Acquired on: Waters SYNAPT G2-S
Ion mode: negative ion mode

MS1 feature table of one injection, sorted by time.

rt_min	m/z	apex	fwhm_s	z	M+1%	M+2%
7.92	585.327	2.2e2	3	-	-	-
7.92	379.176	1.8e2	8	-	-	-
7.92	348.176	1.5e2	10	-	-	-
7.94	303.127	2.5e2	7	-	-	-
7.94	975.414	2.2e2	15	1	63	-
7.94	351.184	2.1e2	11	-	-	-
7.94	411.982	1.7e2	8	-	-	-
7.95	335.224	6.8e2	5	-	-	-
7.95	121.029	2.9e2	9	-	-	-
7.95	469.167	1.8e2	32	-	-	-
7.95	815.381	1.4e2	15	-	-	-
7.95	120.056	1.1e2	14	-	-	-
7.97	499.219	7.2e2	19	2	83	-
7.97	279.125	1.8e2	12	-	-	-
7.97	374.168	1.6e2	22	-	-	-
7.97	595.147	1.6e2	7	-	-	-
7.97	422.978	1.4e2	4	-	-	-
7.97	510.212	1.4e2	11	-	-	-
7.97	151.011	1.3e2	18	-	-	-
7.99	335.185	4.5e2	6	-	-	-
7.99	305.141	2.8e2	10	-	-	-
7.99	393.194	2.3e2	22	-	-	-
7.99	328.159	2.1e2	4	-	-	-
7.99	321.208	1.7e2	5	-	-	-
7.99	171.957	1.7e2	6	-	-	-
7.99	476.046	1.4e2	18	-	-	-
8.01	377.197	5.7e2	10	1	33	-
8.01	309.173	2.6e2	23	-	-	-
8.01	241.181	1.6e2	16	-	-	-
8.02	895.397	4.0e2	10	-	-	-
8.02	500.225	2.6e2	32	-	-	-
8.02	148.050	2.4e2	8	-	-	-
8.02	279.121	2.1e2	12	-	-	-
8.02	514.079	1.9e2	11	-	-	-
8.02	280.974	1.9e2	25	-	-	-
8.04	315.254	1.9e3	4	-	-	-
8.04	313.238	1.1e3	5	-	-	-
8.04	259.063	3.2e2	9	-	-	-
8.04	500.176	1.7e2	14	-	-	-
8.04	106.040	1.6e2	18	-	-	-
8.04	353.199	1.5e2	18	-	-	-
8.06	321.044	3.1e2	19	-	-	-
8.06	379.215	2.0e2	10	-	-	-
8.06	956.461	1.7e2	6	-	-	-
8.09	483.273	2.7e2	7	-	-	-
8.09	275.061	2.6e2	8	-	-	-
8.09	200.499	2.4e2	8	-	-	-
8.09	595.296	1.9e2	12	-	-	-
8.09	224.002	1.5e2	10	-	-	-
8.10	343.248	5.3e2	9	-	-	-
8.10	896.396	3.0e2	8	-	-	-
8.10	791.404	2.2e2	8	-	-	-
8.10	185.118	2.1e2	7	-	-	-
8.10	371.127	1.4e2	14	-	-	-
8.10	422.983	1.2e2	17	-	-	-
8.12	269.213	9.7e2	6	-	-	-
8.12	477.168	2.7e2	6	-	-	-
8.12	325.185	1.8e2	18	-	-	-
8.12	337.200	1.3e2	8	-	-	-
8.12	976.428	1.2e2	15	-	-	-
8.14	209.085	7.0e2	9	-	-	-
8.14	309.207	6.1e2	7	-	-	-
8.14	237.113	4.5e2	7	-	-	-
8.14	269.210	3.6e2	7	-	-	-
8.14	547.023	1.7e2	7	-	-	-
8.14	529.068	1.3e2	6	-	-	-
8.15	539.319	3.1e2	11	-	-	-
8.17	638.331	1.5e3	6	-	-	-
8.17	347.186	3.5e2	14	-	-	-
8.17	204.980	1.7e2	20	-	-	-
8.17	171.956	1.7e2	6	-	-	-
8.17	602.188	1.2e2	16	-	-	-
8.19	363.181	3.9e2	8	-	-	-
8.19	702.280	3.8e2	15	-	-	-
8.21	317.212	6.8e2	13	1	22	-
8.21	351.182	4.1e2	10	-	-	-
8.22	476.277	1.6e3	3	-	-	-
8.22	271.227	9.8e2	5	-	-	-
8.22	342.137	3.1e2	15	-	-	-
8.22	374.168	2.6e2	10	-	-	-
8.22	291.199	1.8e2	11	-	-	-
8.24	791.385	7.3e2	47	1	53	-
8.24	291.196	6.4e2	7	-	-	-
8.24	703.281	2.9e2	6	-	-	-
8.24	777.367	2.5e2	10	-	-	-
8.24	131.035	1.1e2	9	-	-	-
8.27	333.171	4.9e2	13	-	-	-
8.27	975.426	2.1e2	37	-	-	-
8.27	339.200	1.9e2	39	-	-	-
8.27	566.272	1.4e2	13	-	-	-
8.29	499.293	6.1e2	15	-	-	-
8.29	363.178	4.6e2	4	-	-	-
8.29	524.335	3.0e2	6	-	-	-
8.29	328.158	1.7e2	7	-	-	-
8.29	393.191	1.3e2	5	-	-	-
8.30	304.158	2.2e2	8	-	-	-
8.30	391.178	1.8e2	15	-	-	-
8.30	341.004	1.7e2	14	-	-	-
8.32	279.233	1.5e3	3	-	-	-
8.32	307.155	4.5e2	8	-	-	-
8.32	140.938	2.0e2	4	-	-	-
8.32	299.226	1.5e2	8	-	-	-
8.32	602.198	1.1e2	13	-	-	-
8.34	636.262	1.5e3	5	-	-	-
8.34	465.252	5.5e2	4	-	-	-
8.34	112.985	5.5e2	4	-	-	-
8.34	485.367	3.1e2	6	-	-	-
8.34	249.113	1.9e2	9	-	-	-
8.35	498.290	2.0e3	14	-	-	-
8.35	486.222	2.9e2	17	-	-	-
8.35	444.084	2.8e2	5	-	-	-
8.35	272.231	2.6e2	12	-	-	-
8.35	334.174	1.2e2	6	-	-	-
8.35	445.082	1.2e2	11	-	-	-
8.37	802.399	2.9e2	3	-	-	-
8.37	529.063	1.7e2	16	-	-	-
8.39	363.215	1.4e3	4	-	-	-
8.39	337.239	1.0e3	7	-	-	-
8.39	277.216	6.8e2	9	-	-	-
8.39	596.297	4.6e2	12	-	-	-
8.39	412.141	4.4e2	11	-	-	-
8.39	395.156	3.3e2	5	-	-	-
8.39	233.155	2.7e2	5	-	-	-
8.41	484.365	1.0e3	3	-	-	-
8.41	485.222	9.0e2	15	-	-	-
8.41	269.213	4.3e2	6	-	-	-
8.41	328.157	2.6e2	6	-	-	-
8.41	349.001	1.9e2	12	-	-	-
8.42	614.334	3.6e2	5	-	-	-
8.42	135.971	1.5e2	14	-	-	-
8.42	939.423	1.4e2	20	-	-	-
8.45	777.377	2.2e2	4	-	-	-
8.45	311.168	2.2e2	13	-	-	-
8.45	795.414	1.5e2	35	-	-	-
8.45	513.067	1.3e2	12	-	-	-
8.47	317.211	7.8e2	8	-	-	-
8.47	173.956	1.2e2	15	-	-	-
8.49	297.244	9.6e2	4	-	-	-
8.49	365.196	5.7e2	8	-	-	-
8.49	419.171	2.1e2	31	-	-	-
8.49	120.056	1.9e2	11	-	-	-
8.49	349.202	1.9e2	6	-	-	-
8.49	134.035	1.3e2	5	-	-	-
8.50	393.137	2.2e2	8	-	-	-
8.50	619.291	1.7e2	16	-	-	-
8.52	361.200	3.4e2	16	-	-	-
8.52	663.274	2.2e2	7	-	-	-
8.52	209.029	1.3e2	17	-	-	-
8.52	483.280	1.3e2	5	-	-	-
8.54	955.462	2.4e2	11	-	-	-
8.54	367.213	1.9e2	18	-	-	-
8.54	337.205	1.2e2	12	-	-	-
8.54	319.154	1.1e2	12	-	-	-
8.55	271.227	7.8e2	7	-	-	-
8.55	343.228	4.9e2	6	-	-	-
8.55	640.350	2.4e2	3	-	-	-
8.55	147.067	1.8e2	21	-	-	-
8.57	371.243	9.5e2	5	-	-	-
8.57	373.167	8.1e2	31	-	-	-
8.57	301.159	1.5e2	14	-	-	-
8.57	263.127	1.1e2	7	-	-	-
8.59	112.985	3.7e2	6	-	-	-
8.59	349.005	1.9e2	14	-	-	-
8.59	401.003	1.3e2	9	-	-	-
8.61	103.014	1.4e2	25	-	-	-
8.63	294.216	6.1e2	11	-	-	-
8.63	795.403	2.8e2	9	-	-	-
8.63	480.301	2.5e2	8	-	-	-
8.63	394.225	1.6e2	8	-	-	-
8.63	204.981	1.4e2	15	-	-	-
8.63	215.001	1.1e2	15	-	-	-
8.65	325.184	2.8e2	26	-	-	-
8.65	342.141	2.4e2	13	-	-	-
8.65	134.893	1.3e2	8	-	-	-
8.65	695.216	1.2e2	8	-	-	-
8.67	431.243	3.5e2	4	-	-	-
8.69	365.231	3.6e2	5	-	-	-
8.69	493.038	2.8e2	12	1	27	-
8.69	325.149	1.4e2	8	-	-	-
8.69	168.002	1.2e2	5	-	-	-
8.70	343.228	7.9e2	3	-	-	-
8.70	954.451	3.2e2	20	-	-	-
8.70	956.457	1.2e2	13	-	-	-
8.72	478.295	2.4e3	3	1	26	-
8.72	794.406	7.1e2	35	-	-	-
8.72	447.134	4.8e2	18	1	44	-
8.72	178.051	2.0e2	6	-	-	-
8.72	547.017	1.4e2	34	-	-	-
8.72	483.273	1.3e2	16	-	-	-
8.74	314.273	1.9e2	10	-	-	-
8.75	809.393	1.5e2	9	-	-	-
8.75	747.397	1.1e2	9	-	-	-
8.77	395.154	8.6e2	8	-	-	-
8.77	343.228	5.8e2	5	-	-	-
8.77	271.228	5.3e2	5	-	-	-
8.77	251.128	4.3e2	17	-	-	-
8.77	363.216	3.7e2	9	1	28	-
8.77	815.384	2.7e2	17	-	-	-
8.77	379.212	2.2e2	8	-	-	-
8.77	493.041	2.1e2	16	-	-	-
8.82	793.402	1.3e3	71	-	-	-
8.82	216.853	2.3e2	26	-	-	-
8.82	314.269	2.0e2	15	-	-	-
8.82	228.980	1.9e2	12	-	-	-
8.83	373.202	8.6e2	7	-	-	-
8.83	792.392	3.5e2	6	-	-	-
8.83	954.438	2.9e2	13	-	-	-
8.83	939.427	1.9e2	14	-	-	-
8.85	499.224	3.2e2	13	-	-	-
8.85	777.377	3.0e2	17	-	-	-
8.89	552.369	1.1e3	3	-	-	-
8.89	264.160	1.9e2	9	-	-	-
8.89	816.387	1.6e2	12	-	-	-
8.89	205.013	1.2e2	10	-	-	-
8.90	415.250	2.2e3	4	-	-	-
8.90	778.374	2.6e2	9	-	-	-
8.90	434.236	2.2e2	10	-	-	-
8.90	663.285	1.7e2	6	-	-	-
8.90	333.170	1.5e2	19	-	-	-
8.92	379.214	1.9e2	9	-	-	-
8.94	187.097	2.6e2	14	-	-	-
8.94	487.223	1.8e2	19	-	-	-
8.94	157.051	1.3e2	12	-	-	-
8.97	795.408	2.1e2	8	-	-	-
8.97	349.002	1.3e2	10	-	-	-
9.00	777.369	4.8e2	20	-	-	-
9.00	501.227	2.5e2	8	-	-	-
9.00	809.393	1.4e2	16	-	-	-
9.00	321.209	1.2e2	12	-	-	-
9.02	345.172	8.0e2	9	-	-	-
9.02	610.372	5.5e2	6	1	38	-
9.02	391.003	1.7e2	18	-	-	-
9.02	509.035	1.1e2	10	-	-	-
9.03	298.247	4.8e2	6	-	-	-
9.03	499.220	3.1e2	7	-	-	-
9.03	507.203	2.2e2	18	-	-	-
9.05	485.223	1.3e3	26	1	38	-
9.05	131.036	2.4e2	36	-	-	-
9.05	325.187	1.7e2	11	-	-	-
9.05	103.014	1.4e2	7	-	-	-
9.09	955.444	1.8e2	28	-	-	-
9.09	116.025	1.3e2	12	-	-	-
9.10	571.290	5.0e2	28	1	24	-
9.10	505.306	3.2e2	4	-	-	-
9.10	955.463	2.7e2	17	-	-	-
9.10	147.068	1.8e2	15	-	-	-
9.10	325.241	1.7e2	6	-	-	-
9.10	222.943	1.1e2	12	-	-	-
9.12	429.267	1.8e3	4	-	-	-
9.12	351.128	1.2e3	3	-	-	-
9.12	794.414	3.6e2	5	-	-	-
9.12	415.171	2.3e2	3	-	-	-
9.12	717.363	2.1e2	5	-	-	-
9.12	295.228	2.0e2	8	-	-	-
9.12	483.275	2.0e2	21	-	-	-
9.12	333.008	1.5e2	25	-	-	-
9.14	453.202	6.8e2	11	-	-	-
9.14	109.934	2.1e2	11	-	-	-
9.15	189.039	5.8e2	27	-	-	-
9.15	572.291	2.0e2	23	-	-	-
9.15	133.052	1.2e2	9	-	-	-
9.18	292.132	9.4e2	5	-	-	-
9.18	323.258	3.7e2	8	-	-	-
9.18	148.051	1.5e2	19	-	-	-
9.20	423.171	2.7e2	10	-	-	-
9.23	521.263	1.2e3	6	1	32	-
9.23	293.179	5.0e2	13	-	-	-
9.23	429.287	3.9e2	9	-	-	-
9.23	158.046	1.6e2	8	-	-	-
9.27	359.185	4.2e2	7	-	-	-
9.27	248.961	1.7e2	24	-	-	-
9.27	529.068	1.5e2	6	-	-	-
9.27	173.956	1.3e2	8	-	-	-
9.29	339.127	4.5e2	5	-	-	-
9.29	141.923	1.6e2	23	-	-	-
9.30	485.225	3.4e2	11	1	39	-
9.30	216.855	3.3e2	6	-	-	-
9.30	341.143	1.9e2	18	-	-	-
9.30	435.243	1.9e2	12	-	-	-
9.30	290.858	1.1e2	12	-	-	-
9.32	165.981	1.5e2	10	-	-	-
9.32	445.261	1.3e2	8	-	-	-
9.34	204.980	1.1e2	12	-	-	-
9.37	228.979	3.5e2	14	-	-	-
9.37	746.398	3.0e2	5	-	-	-
9.37	363.182	2.0e2	15	-	-	-
9.37	122.035	1.3e2	18	-	-	-
9.38	467.216	8.0e2	6	1	32	-
9.38	213.016	1.2e2	16	-	-	-
9.40	330.174	4.4e2	20	-	-	-
9.40	114.933	2.1e2	20	-	-	-
9.40	344.151	1.6e2	12	-	-	-
9.40	457.317	1.5e2	13	-	-	-
9.40	483.277	1.2e2	12	-	-	-
9.42	429.265	2.2e3	4	1	22	-
9.42	325.133	6.3e2	5	-	-	-
9.42	299.260	6.0e2	9	-	-	-
9.42	535.279	3.4e2	7	-	-	-
9.42	209.079	2.0e2	13	-	-	-
9.42	509.295	1.9e2	5	-	-	-
9.42	141.939	1.1e2	21	-	-	-
9.43	100.933	6.8e2	20	-	-	-
9.43	171.958	2.6e2	23	-	-	-
9.43	777.375	1.8e2	9	-	-	-
9.43	205.013	1.6e2	21	-	-	-
9.43	194.972	1.4e2	14	-	-	-
9.45	415.249	1.8e3	5	-	-	-
9.45	449.327	2.9e2	7	-	-	-
9.45	547.011	2.3e2	8	-	-	-
9.47	394.992	2.6e2	10	-	-	-
9.47	116.024	2.4e2	8	-	-	-
9.47	321.211	1.9e2	22	-	-	-
9.47	337.042	1.5e2	7	-	-	-
9.49	253.217	2.2e3	4	-	-	-
9.49	297.244	4.8e2	5	-	-	-
9.49	836.589	1.7e2	19	-	-	-
9.49	124.051	1.6e2	12	-	-	-
9.52	355.157	7.7e2	5	1	26	-
9.52	363.185	2.3e2	10	-	-	-
9.52	133.051	1.7e2	13	-	-	-
9.52	272.821	1.3e2	10	-	-	-
9.52	377.250	1.2e2	16	-	-	-
9.55	199.851	2.0e2	20	-	-	-
9.55	230.997	1.6e2	20	-	-	-
9.55	230.977	1.4e2	17	-	-	-
9.57	409.236	3.0e2	22	-	-	-
9.57	349.002	2.6e2	27	-	-	-
9.57	439.183	1.4e2	19	-	-	-
9.57	438.958	1.3e2	10	-	-	-
9.58	134.894	2.0e3	4	-	-	-
9.58	347.186	8.3e2	6	1	20	-
9.58	136.892	5.5e2	6	-	-	-
9.58	551.249	3.5e2	7	-	-	-
9.58	394.995	3.3e2	20	-	-	-
9.58	194.906	3.1e2	14	-	-	-
9.58	429.192	2.8e2	16	-	-	-
9.58	431.183	2.2e2	8	-	-	-
9.58	401.156	1.7e2	6	-	-	-
9.58	188.987	1.6e2	5	-	-	-
9.60	457.233	3.2e2	6	-	-	-
9.60	391.229	1.4e2	6	-	-	-
9.62	864.612	1.9e2	37	-	-	-
9.63	375.184	3.9e2	29	-	-	-
9.63	106.042	3.1e2	8	-	-	-
9.63	381.156	1.4e2	10	-	-	-
9.63	138.019	1.2e2	7	-	-	-
9.63	368.976	1.1e2	11	-	-	-
9.65	501.218	1.2e2	5	-	-	-
9.65	159.066	1.1e2	6	-	-	-
9.67	836.581	2.9e2	8	-	-	-
9.67	241.217	1.9e2	9	-	-	-
9.67	168.002	1.9e2	19	-	-	-
9.67	531.299	1.6e2	7	-	-	-
9.69	151.012	3.5e2	9	-	-	-
9.69	339.148	2.6e2	6	-	-	-
9.69	321.046	2.3e2	16	-	-	-
9.69	158.048	1.6e2	14	-	-	-
9.70	457.319	7.5e2	5	-	-	-
9.70	525.035	5.9e2	31	-	-	-
9.70	498.933	3.5e2	11	-	-	-
9.70	585.364	2.4e2	7	-	-	-
9.70	483.272	1.8e2	18	-	-	-
9.73	498.929	4.6e2	21	-	-	-
9.73	256.847	3.6e2	11	-	-	-
9.73	228.980	2.7e2	33	-	-	-
9.73	101.934	1.2e2	21	-	-	-
9.75	367.159	1.9e3	7	1	30	-
9.75	369.144	5.2e2	23	-	-	-
9.75	371.128	4.4e2	29	-	-	-
9.75	299.258	2.8e2	9	-	-	-
9.75	272.820	2.0e2	10	-	-	-
9.75	547.017	1.8e2	18	-	-	-
9.75	178.051	1.8e2	30	-	-	-
9.75	407.172	1.7e2	23	-	-	-
9.75	471.249	1.3e2	9	-	-	-
9.75	286.989	1.1e2	11	-	-	-
9.77	507.278	3.1e2	18	-	-	-
9.77	501.227	2.9e2	8	-	-	-
9.77	157.052	2.4e2	15	-	-	-
9.77	585.058	1.7e2	24	-	-	-
9.77	366.232	1.5e2	6	-	-	-
9.77	533.162	1.4e2	8	-	-	-
9.78	333.007	2.3e2	12	-	-	-
9.78	369.174	2.1e2	18	-	-	-
9.78	172.063	1.7e2	15	-	-	-
9.78	171.067	1.3e2	7	-	-	-
9.80	302.160	8.5e2	33	-	-	-
9.80	383.190	7.1e2	14	-	-	-
9.80	280.974	3.6e2	41	-	-	-
9.80	381.177	1.9e2	6	-	-	-
9.80	289.147	1.6e2	6	-	-	-
9.80	265.109	1.3e2	13	-	-	-
9.82	529.071	2.2e2	10	-	-	-
9.82	435.253	2.2e2	8	-	-	-
9.82	159.067	1.7e2	10	-	-	-
9.83	431.193	3.9e2	8	-	-	-
9.83	415.250	3.2e2	4	-	-	-
9.83	432.194	2.5e2	6	-	-	-
9.83	199.999	2.0e2	6	-	-	-
9.83	471.335	1.8e2	6	-	-	-
